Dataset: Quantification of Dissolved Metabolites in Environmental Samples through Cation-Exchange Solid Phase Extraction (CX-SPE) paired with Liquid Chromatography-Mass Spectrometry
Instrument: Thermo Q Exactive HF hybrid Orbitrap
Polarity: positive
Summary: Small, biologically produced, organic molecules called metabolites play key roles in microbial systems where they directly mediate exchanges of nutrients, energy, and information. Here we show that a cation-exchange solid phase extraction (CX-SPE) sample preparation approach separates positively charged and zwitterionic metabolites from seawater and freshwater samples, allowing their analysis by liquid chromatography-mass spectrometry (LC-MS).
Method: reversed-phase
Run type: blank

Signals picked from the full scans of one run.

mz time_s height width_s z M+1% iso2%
181.015 822 1.3e5 11 - - -
95.050 823 1.0e5 5 - - -
112.018 823 2.8e5 240 - - -
368.154 824 1.0e5 3 - - -
181.014 825 1.2e5 3 - - -
205.017 827 1.9e5 224 - - -
188.564 828 1.7e5 9 - - -
181.015 829 1.3e5 4 - - -
447.347 830 1.2e5 7 1 31 -
553.390 832 1.1e5 3 1 27 -
111.541 833 1.6e5 74 - - -
91.030 834 1.4e5 18 - - -
139.988 836 2.2e5 269 - - -
184.986 838 8.4e4 176 - - -
368.389 839 1.0e5 4 1 25 -
91.030 839 1.3e5 1 - - -
188.564 840 1.4e5 32 - - -
105.045 843 1.0e5 357 - - -
181.014 843 1.4e5 10 - - -
91.030 844 1.4e5 3 - - -
181.014 846 1.3e5 2 - - -
776.233 848 1.1e5 3 1 59 39
564.430 850 1.1e5 2 1 32 -
216.096 850 1.0e5 47 - - -
91.030 850 1.4e5 6 - - -
380.425 850 8.5e4 11 1 31 -
484.473 852 1.2e5 6 1 41 -
91.030 853 1.3e5 2 - - -
91.030 854 1.4e5 8 - - -
536.166 855 5.2e5 3 1 35 23
181.015 858 1.4e5 15 - - -
447.347 859 8.4e4 1 - - -
110.060 860 1.3e5 405 - - -
91.030 862 1.3e5 1 - - -
91.030 864 1.4e5 2 - - -
559.518 865 2.4e5 4 1 39 -
582.594 866 1.6e5 3 1 45 -
216.096 866 9.3e4 103 - - -
91.030 868 1.3e5 5 - - -
188.564 869 1.1e5 36 - - -
598.182 870 9.7e4 2 1 48 -
91.030 870 1.4e5 3 - - -
512.504 871 4.5e5 12 - - -
513.508 872 1.6e5 12 - - -
91.030 874 1.4e5 3 - - -
614.518 877 5.0e5 4 1 44 7
318.210 877 2.2e5 3 2 37 -
553.369 877 1.3e5 3 1 37 -
181.015 877 1.4e5 94 - - -
91.030 878 1.4e5 3 - - -
132.531 879 2.0e5 203 - - -
91.030 882 1.3e5 3 - - -
214.943 883 1.5e5 271 - - -
131.534 883 5.3e5 227 - - -
610.185 883 4.9e5 3 1 51 33
91.030 886 1.4e5 4 - - -
587.549 887 2.2e5 4 1 39 -
610.625 887 1.3e5 3 1 41 -
391.285 889 3.3e5 1 1 27 -
447.347 889 2.0e5 1 - - -
91.030 891 1.3e5 4 - - -
412.744 892 1.7e5 2 2 48 -
111.541 892 1.4e5 31 - - -
392.231 892 8.4e4 3 2 53 -
91.030 895 1.3e5 5 - - -
216.940 899 1.0e5 269 - - -
233.872 902 9.5e4 149 - - -
91.030 903 1.4e5 5 - - -
593.599 906 2.4e5 5 1 37 -
231.875 906 9.8e4 163 - - -
684.204 907 2.1e5 3 1 50 36
679.432 910 1.6e5 3 1 48 -
91.030 911 1.3e5 9 - - -
110.522 915 1.4e5 17 - - -
107.050 917 4.5e5 451 - - -
647.459 918 5.1e5 3 1 48 10
91.030 918 1.3e5 12 - - -
132.048 921 1.3e5 316 - - -
210.113 923 1.2e5 302 - - -
264.160 924 1.4e5 326 - - -
110.522 930 9.3e4 2 - - -
110.522 932 8.7e4 4 - - -
568.567 935 1.3e5 15 - - -
110.522 936 8.6e4 4 - - -
152.107 944 2.4e5 414 - - -
568.567 950 2.7e5 7 1 40 -
209.107 953 1.6e5 377 - - -
132.102 953 2.1e5 339 - - -
415.212 956 1.1e5 214 - - -
155.154 958 2.7e5 385 1 12 -
146.980 959 2.3e5 284 - - -
91.030 962 1.0e5 66 - - -
223.988 969 2.5e5 644 - - -
144.982 972 5.4e5 305 - - -
824.771 1006 1.4e5 16 - - -
162.907 1019 9.7e4 109 - - -
187.126 1020 3.2e5 336 1 10 -
229.068 1024 2.1e5 199 1 10 -
214.180 1024 1.1e5 181 - - -
852.802 1025 1.1e5 24 - - -
